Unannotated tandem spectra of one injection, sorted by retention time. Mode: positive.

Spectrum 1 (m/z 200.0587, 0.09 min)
54.9846 5%; 71.9495 5%; 98.9701 100%; 116.9800 6%; 139.9934 16%; 158.9883 10%; 159.0239 7%

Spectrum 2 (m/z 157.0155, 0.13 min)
56.9654 10%; 71.9555 55%; 98.9774 100%; 129.0661 14%; 139.1095 19%

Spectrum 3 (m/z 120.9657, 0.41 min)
53.0040 6%; 61.0420 51%; 61.0667 93%; 79.9920 53%; 120.9689 100%

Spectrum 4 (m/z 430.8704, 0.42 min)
136.9395 73%; 234.9161 100%; 332.8937 83%; 430.8668 9%

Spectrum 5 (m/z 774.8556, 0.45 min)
136.9373 18%; 218.9419 38%; 234.9208 23%; 300.9443 18%; 316.9183 61%; 332.8947 26%; 398.9191 22%; 414.9036 35%; 431.1441 12%; 480.9263 18%
496.9066 71%; 512.8668 25%; 578.8934 49%; 594.8725 55%; 610.8496 19%; 676.8703 37%; 676.9036 19%; 774.8455 100%

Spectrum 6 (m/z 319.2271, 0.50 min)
91.0558 10%; 105.0707 16%; 117.0704 9%; 119.0855 15%; 129.0707 8%; 131.0833 13%; 133.1008 9%; 136.9412 11%; 145.1017 8%; 185.1306 9%
189.1643 45%; 191.1081 7%; 205.1223 14%; 255.2130 9%; 265.1950 13%; 283.2072 24%; 301.2164 100%; 319.2253 87%

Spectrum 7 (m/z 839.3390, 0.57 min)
425.1369 29%; 453.1679 100%; 839.3395 11%

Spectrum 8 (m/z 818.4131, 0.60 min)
119.0856 10%; 281.1376 5%; 387.1791 24%; 404.2040 16%; 415.2099 100%; 432.2362 50%; 818.4055 22%

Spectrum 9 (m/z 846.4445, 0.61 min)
119.0860 13%; 135.0806 4%; 281.1382 9%; 415.2093 100%; 432.2357 41%; 846.4365 16%

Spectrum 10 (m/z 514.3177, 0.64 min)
83.0886 2%; 100.1136 15%; 119.0867 7%; 124.9913 1%; 135.0791 1%; 185.0202 1%; 234.0552 1%; 259.0674 2%; 281.1334 2%; 281.1581 1%
379.1118 1%; 380.1155 1%; 415.2067 13%; 454.1676 7%; 471.1846 1%; 472.1854 3%; 497.2044 1%; 514.3141 100%

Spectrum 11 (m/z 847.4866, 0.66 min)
119.0867 16%; 120.0898 5%; 135.0810 5%; 281.1386 9%; 282.1421 4%; 415.2110 100%; 416.2151 97%; 432.2374 41%; 433.2415 42%

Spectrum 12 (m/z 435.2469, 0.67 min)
119.0860 26%; 120.0897 25%; 121.0933 6%; 135.0807 10%; 136.0848 8%; 137.0862 6%; 283.1435 5%; 284.1478 5%; 417.2207 4%; 418.2195 100%
435.2473 16%

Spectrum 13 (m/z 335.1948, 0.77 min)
110.9772 3%; 123.1056 3%; 149.0240 6%; 150.0634 4%; 155.0037 3%; 243.2552 5%; 256.9651 7%; 275.2088 3%; 299.2007 3%; 317.1786 40%
317.2119 4%; 335.1955 100%

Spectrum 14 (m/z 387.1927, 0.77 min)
83.0499 4%; 175.0149 38%; 231.0788 6%; 275.0664 10%; 313.1202 10%; 314.1234 31%; 331.1301 100%; 370.1850 50%; 387.1926 94%

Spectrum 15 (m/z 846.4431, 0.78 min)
119.0863 10%; 281.1385 7%; 415.2106 100%; 432.2372 27%; 846.4397 11%

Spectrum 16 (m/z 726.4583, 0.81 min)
119.0863 12%; 277.2153 7%; 281.1388 7%; 295.2257 12%; 415.2116 100%; 432.2369 24%; 726.4503 7%

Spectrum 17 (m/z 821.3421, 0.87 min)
407.1359 15%; 407.1808 29%; 437.1938 42%; 453.1667 100%

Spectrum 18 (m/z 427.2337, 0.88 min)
59.0638 35%; 119.0857 4%; 133.0811 2%; 133.0900 2%; 291.2077 3%; 340.2141 3%; 349.2122 3%; 365.2093 3%; 367.2194 7%; 409.3284 2%
410.3253 22%; 427.2392 100%

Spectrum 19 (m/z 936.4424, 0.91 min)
119.0866 9%; 281.1391 8%; 415.2114 100%; 432.2388 25%; 449.1478 49%; 505.2116 7%; 522.2421 25%; 616.1724 21%; 919.4154 9%; 936.4387 55%

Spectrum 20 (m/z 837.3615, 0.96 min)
416.2127 5%; 421.2021 6%; 423.1594 74%; 453.1658 100%; 495.2122 43%; 837.3740 35%

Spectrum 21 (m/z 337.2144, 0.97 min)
67.0616 2%; 129.0673 2%; 133.0681 3%; 179.1090 2%; 182.1039 3%; 185.1044 2%; 187.1063 6%; 216.9395 8%; 227.0519 2%; 279.0937 5%
279.1732 2%; 284.2145 4%; 291.3039 3%; 301.2159 2%; 301.2284 2%; 302.2191 32%; 319.2417 2%; 337.2149 100%

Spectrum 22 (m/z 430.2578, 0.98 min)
88.1130 100%; 133.0645 38%; 251.1240 18%; 279.1229 19%; 395.1865 8%; 413.1964 30%; 413.2117 4%; 430.2589 71%

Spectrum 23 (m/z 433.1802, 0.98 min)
119.0856 34%; 120.0888 16%; 133.0641 8%; 135.0797 13%; 136.0832 9%; 281.1375 6%; 282.1422 14%; 416.2145 100%; 433.1771 9%

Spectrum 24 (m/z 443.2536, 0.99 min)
59.0627 36%; 88.1131 3%; 100.1105 9%; 101.1156 4%; 119.0870 8%; 130.9312 3%; 147.1204 9%; 305.2257 6%; 322.9935 11%; 339.0053 18%
339.0140 3%; 365.1785 14%; 383.1895 19%; 383.2730 4%; 398.2057 8%; 420.2729 6%; 426.2018 6%; 443.2601 100%

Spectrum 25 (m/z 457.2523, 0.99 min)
59.0628 12%; 88.1139 3%; 119.0839 4%; 121.1071 2%; 133.1001 3%; 135.0813 2%; 157.1398 1%; 159.1122 2%; 161.1342 20%; 198.9879 2%
337.2061 17%; 355.2119 9%; 397.1663 2%; 397.2240 2%; 397.2394 2%; 423.2356 6%; 440.2667 2%; 457.2508 100%

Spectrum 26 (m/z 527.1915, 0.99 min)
467.1895 13%; 471.1284 100%; 527.1992 88%

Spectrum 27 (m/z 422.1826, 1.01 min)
175.0155 10%; 293.0338 21%; 349.0970 92%; 405.1609 100%

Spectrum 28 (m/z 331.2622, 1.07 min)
91.0548 77%; 92.0588 46%; 119.0845 5%; 145.1003 5%; 149.0231 100%; 150.0268 66%; 205.0864 18%; 206.0897 32%; 295.2403 7%; 314.1470 97%
331.2620 75%

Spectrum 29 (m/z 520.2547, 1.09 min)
184.0723 17%; 217.0979 9%; 447.1727 19%; 503.2330 100%; 520.2624 17%

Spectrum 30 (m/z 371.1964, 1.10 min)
59.0624 100%; 145.1025 9%; 157.0989 4%; 262.0869 5%; 268.2641 10%; 293.1733 5%; 315.1402 11%; 353.2414 7%; 353.2582 7%; 354.1817 7%
371.1944 69%

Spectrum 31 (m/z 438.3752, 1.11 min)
88.1137 16%; 89.0614 17%; 133.0838 20%; 214.9600 7%; 239.1473 87%; 256.9646 22%; 274.9705 10%; 304.1253 8%; 367.3011 22%; 378.1243 18%
385.3032 6%; 403.2331 9%; 403.2544 12%; 403.3295 18%; 421.3174 9%; 421.3494 25%; 421.3796 12%; 438.3783 100%

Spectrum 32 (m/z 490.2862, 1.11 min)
104.1044 14%; 119.0854 9%; 146.9824 10%; 371.2440 26%; 371.2644 5%; 417.2152 11%; 431.2114 100%; 455.2304 46%; 473.1380 12%

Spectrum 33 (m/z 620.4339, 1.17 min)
165.0907 2%; 177.1094 2%; 233.1865 3%; 277.2144 6%; 319.1996 5%; 491.2940 3%; 499.2148 3%; 502.2595 9%; 558.2857 51%; 560.2888 4%
603.4086 19%; 620.4337 100%

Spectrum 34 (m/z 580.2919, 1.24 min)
104.1068 8%; 162.9480 3%; 184.0746 13%; 185.0768 7%; 186.0758 4%; 405.1699 6%; 417.1754 5%; 429.1937 3%; 461.1973 6%; 464.2448 10%
520.2692 8%; 520.3091 3%; 521.3385 18%; 522.3455 69%; 550.3079 14%; 580.2905 100%

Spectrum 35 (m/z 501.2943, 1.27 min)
59.0627 30%; 184.0641 4%; 319.1996 4%; 442.2725 9%; 501.2956 100%

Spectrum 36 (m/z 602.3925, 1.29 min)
184.0737 12%; 526.3268 5%; 544.3375 100%; 602.3899 10%

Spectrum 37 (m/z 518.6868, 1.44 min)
146.9813 25%; 313.2731 42%; 459.2472 100%

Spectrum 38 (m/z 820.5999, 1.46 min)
133.0853 2%; 459.2459 5%; 518.3201 54%; 542.3179 5%; 635.3830 10%; 820.5964 100%

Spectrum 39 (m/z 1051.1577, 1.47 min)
104.1058 5%; 459.2414 9%; 471.2489 3%; 496.3373 9%; 502.3405 8%; 518.3264 20%; 534.3068 10%; 542.3076 5%; 543.3335 5%; 544.3307 5%
568.3324 8%; 991.5032 5%; 992.6701 9%; 1013.6571 4%; 1038.6514 5%; 1038.7196 5%; 1039.6796 5%; 1051.1566 100%

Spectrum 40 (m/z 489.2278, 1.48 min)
59.0618 20%; 59.0661 9%; 105.0697 38%; 119.0849 13%; 120.0865 13%; 359.2075 12%; 369.1741 9%; 383.1308 3%; 415.2039 10%; 416.2191 13%
427.1654 13%; 472.2741 49%; 489.2256 100%

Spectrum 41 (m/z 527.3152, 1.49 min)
104.1086 5%; 162.9507 3%; 184.0746 6%; 240.1023 8%; 313.2745 4%; 337.2725 3%; 344.2867 3%; 424.2452 6%; 426.1441 3%; 443.2762 6%
455.1913 3%; 468.2788 16%; 496.3449 3%; 497.7736 8%; 502.3223 4%; 502.3409 5%; 510.3210 7%; 527.3149 100%

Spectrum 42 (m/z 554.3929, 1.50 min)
184.0737 28%; 496.3401 100%; 554.3931 13%

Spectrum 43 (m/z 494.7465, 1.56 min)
104.1054 32%; 125.0018 8%; 184.0739 97%; 462.3331 11%; 476.3179 31%; 477.2911 100%

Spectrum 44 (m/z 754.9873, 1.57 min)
104.1077 6%; 184.0728 8%; 459.2461 19%; 478.3293 8%; 496.3404 74%; 518.3217 77%; 754.9904 100%

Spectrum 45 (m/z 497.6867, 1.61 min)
86.0982 7%; 104.1085 31%; 105.1115 12%; 125.0003 13%; 166.0627 4%; 184.0733 100%; 185.0764 53%; 258.1102 5%; 314.2773 13%; 420.2591 6%
479.3319 78%; 495.7491 8%

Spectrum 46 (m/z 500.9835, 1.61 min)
161.0346 10%; 184.0727 100%; 185.0750 61%; 186.0715 56%; 442.2729 78%; 498.3440 73%

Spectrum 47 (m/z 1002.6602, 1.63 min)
104.1072 1%; 478.3299 1%; 496.3386 6%; 510.3489 1%; 518.3226 3%; 754.9967 1%; 991.6667 17%; 992.6652 1%; 999.4250 1%; 1002.6551 100%

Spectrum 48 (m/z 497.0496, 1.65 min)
86.0983 7%; 104.1086 28%; 105.1115 8%; 125.0007 10%; 184.0739 100%; 185.0768 37%; 313.2747 5%; 314.2781 9%; 478.3299 10%; 479.3329 55%

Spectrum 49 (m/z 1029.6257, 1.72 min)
104.1068 5%; 184.0741 5%; 475.2211 15%; 496.3394 45%; 496.3719 5%; 497.3429 44%; 510.3542 5%; 519.3237 6%; 522.3528 12%; 523.3592 8%
534.2949 100%; 1013.6567 12%; 1017.6939 14%; 1018.6602 8%; 1018.7001 14%; 1019.6974 5%; 1024.1548 7%; 1026.2859 9%

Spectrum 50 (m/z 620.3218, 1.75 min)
104.1076 4%; 162.9455 1%; 184.0733 5%; 236.9807 1%; 321.2093 3%; 339.2216 1%; 441.2083 1%; 445.2010 3%; 457.1996 3%; 475.2122 2%
501.2261 4%; 504.2759 8%; 522.3535 1%; 560.3008 13%; 620.3212 100%

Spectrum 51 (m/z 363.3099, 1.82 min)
59.0656 13%; 89.0588 17%; 124.9742 9%; 133.0867 41%; 172.9957 13%; 195.1231 81%; 225.0210 10%; 251.0451 10%; 254.0573 10%; 286.2170 25%
292.2014 14%; 299.1825 11%; 303.2142 100%; 304.2325 11%; 313.1567 12%; 321.2239 59%; 345.2775 12%; 363.3059 96%

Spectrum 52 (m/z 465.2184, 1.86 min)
119.0855 10%; 131.0847 4%; 167.0636 4%; 197.0715 10%; 220.1254 28%; 223.1486 13%; 225.0676 5%; 235.1484 100%; 237.1637 24%; 281.1117 8%
299.1233 6%; 313.1325 8%; 331.1473 56%; 343.1914 4%; 345.2044 9%; 465.2173 27%

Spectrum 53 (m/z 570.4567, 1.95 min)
89.0608 8%; 133.0860 17%; 177.1115 11%; 221.1375 3%; 283.1741 3%; 327.2007 3%; 371.2274 64%; 511.2791 8%; 553.4294 10%; 570.4552 100%

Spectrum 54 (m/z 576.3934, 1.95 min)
104.1074 5%; 184.0726 20%; 457.2865 5%; 502.3279 9%; 516.3615 24%; 520.3377 100%

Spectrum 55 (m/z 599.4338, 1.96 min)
219.1721 5%; 319.1941 100%; 337.2046 25%; 510.3474 4%; 512.3611 14%; 526.2850 7%; 529.3271 5%; 599.4307 95%

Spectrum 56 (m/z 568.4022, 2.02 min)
184.0730 12%; 492.3437 7%; 510.3554 100%; 568.4086 10%

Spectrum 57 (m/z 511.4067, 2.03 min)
86.0975 5%; 104.1081 26%; 105.1109 7%; 125.0000 6%; 184.0740 100%; 185.0768 31%; 328.2902 9%; 493.3492 53%; 509.7268 5%

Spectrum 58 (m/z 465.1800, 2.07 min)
113.0003 10%; 117.0100 7%; 133.0843 9%; 147.0209 9%; 161.0954 7%; 162.1003 7%; 195.0394 24%; 213.0551 35%; 259.0120 49%; 283.1762 26%
311.3089 15%; 345.2092 27%; 369.2045 12%; 392.1716 13%; 409.1190 11%; 447.3030 14%; 448.2302 48%; 465.1776 100%

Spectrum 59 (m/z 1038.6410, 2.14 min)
508.3753 100%; 531.2731 25%; 532.2755 50%; 533.2789 42%; 548.2993 10%; 549.3013 22%; 550.3056 17%; 1038.6389 14%

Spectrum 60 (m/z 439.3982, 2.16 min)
89.0606 21%; 90.0642 4%; 133.0863 29%; 134.0890 10%; 177.1112 5%; 178.1150 5%; 239.1490 100%; 240.1520 76%; 422.3559 77%

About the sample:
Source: Rattus norvegicus
Time: 52 weeks of diet
Genotype: high capacity runner
Feeding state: Fast
Material: plasma
Method: reversed phase LC-QTOF
Treatment: ad libitum feeding
Study: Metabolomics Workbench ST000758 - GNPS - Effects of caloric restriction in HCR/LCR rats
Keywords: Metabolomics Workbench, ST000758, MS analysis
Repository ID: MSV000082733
